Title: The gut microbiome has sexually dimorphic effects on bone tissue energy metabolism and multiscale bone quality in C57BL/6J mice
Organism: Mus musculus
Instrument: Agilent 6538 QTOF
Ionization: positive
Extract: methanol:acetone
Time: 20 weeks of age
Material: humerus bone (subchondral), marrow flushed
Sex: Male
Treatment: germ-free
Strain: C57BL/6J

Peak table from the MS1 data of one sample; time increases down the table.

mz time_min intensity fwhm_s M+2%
139.984 7.56 1.6e3 15 -
205.905 7.59 5.1e3 82 -
288.918 7.59 2.9e3 132 -
220.932 7.59 2.1e3 29 -
308.841 7.59 2.1e3 45 -
102.007 7.59 1.3e3 16 -
144.923 7.63 3.6e3 37 -
126.997 7.63 1.9e3 18 -
125.134 7.63 1.2e3 16 -
160.982 7.66 4.7e3 161 -
334.841 7.66 2.3e3 63 -
192.908 7.66 1.5e3 23 -
123.027 7.66 1.3e3 40 -
120.078 7.68 1.8e3 20 -
469.583 7.70 4.7e3 5 -
692.378 7.70 3.2e3 7 -
248.893 7.70 3.1e3 52 -
124.163 7.70 2.7e3 15 -
131.959 7.70 2.2e3 8 -
111.962 7.70 1.8e3 11 -
124.222 7.70 1.6e3 18 -
124.311 7.70 1.3e3 11 -
110.941 7.72 5.2e3 199 -
113.935 7.72 4.4e3 11 -
282.897 7.72 2.4e3 34 -
174.143 7.72 2.2e3 8 -
194.932 7.72 1.8e3 41 -
216.918 7.72 1.4e3 7 -
186.898 7.75 1.9e3 18 -
151.117 7.75 1.4e3 12 -
137.958 7.79 5.8e3 23 -
125.964 7.79 2.2e3 7 -
257.242 7.79 2.0e3 42 -
272.873 7.79 1.6e3 30 -
292.875 7.81 2.9e3 20 -
305.154 7.81 2.2e3 18 -
124.287 7.81 1.4e3 7 -
126.997 7.86 2.1e3 8 -
246.857 7.88 3.7e3 135 -
483.927 7.88 3.5e3 7 -
292.869 7.88 2.1e3 16 -
201.883 7.91 4.3e3 80 -
109.987 7.93 2.7e3 207 -
120.933 7.93 2.6e3 26 -
262.918 7.93 2.0e3 133 -
179.904 7.93 1.9e3 14 -
110.974 7.93 1.3e3 19 -
197.891 7.95 2.5e3 19 -
217.097 7.97 4.6e3 22 -
166.133 7.97 2.8e3 14 -
161.977 7.97 1.7e3 18 -
122.080 7.97 1.6e3 10 -
243.893 7.97 1.3e3 12 -
128.948 8.00 2.5e3 12 -
238.992 8.02 4.0e3 16 -
139.104 8.02 3.2e3 23 -
130.155 8.02 2.1e3 16 -
126.997 8.02 1.6e3 15 -
124.183 8.02 1.5e3 14 -
110.067 8.04 4.8e3 74 -
105.940 8.04 2.9e3 15 -
124.163 8.04 2.5e3 15 -
324.886 8.04 1.9e3 65 -
161.101 8.04 1.3e3 11 -
104.104 8.06 2.0e3 22 -
437.183 8.06 1.6e3 10 -
113.935 8.11 4.4e3 16 -
160.947 8.11 2.5e3 72 -
222.854 8.11 2.0e3 33 -
159.965 8.13 2.4e3 116 -
138.965 8.13 2.0e3 19 -
111.965 8.18 2.0e3 37 -
231.900 8.20 5.3e3 11 -
220.860 8.20 2.6e3 18 -
144.923 8.20 2.6e3 26 -
124.191 8.20 1.6e3 11 -
121.964 8.20 1.5e3 14 -
123.007 8.22 2.5e3 208 -
513.610 8.27 3.7e3 5 -
198.125 8.27 1.5e3 26 -
124.229 8.27 1.4e3 10 -
126.993 8.27 1.4e3 10 -
172.861 8.29 2.9e3 29 -
128.948 8.29 2.8e3 10 -
161.977 8.29 2.0e3 10 -
102.937 8.31 2.6e3 136 -
172.856 8.31 2.6e3 26 -
305.154 8.31 2.1e3 27 -
335.860 8.31 1.3e3 15 -
120.903 8.34 2.6e3 29 -
124.160 8.34 2.2e3 25 -
232.886 8.34 1.8e3 57 -
152.901 8.34 1.4e3 11 -
295.188 8.34 1.4e3 37 -
110.956 8.36 2.0e3 12 -
126.089 8.36 1.7e3 71 -
272.873 8.36 1.5e3 20 -
124.272 8.36 1.3e3 16 -
114.936 8.36 1.3e3 7 -
128.960 8.40 4.3e3 30 -
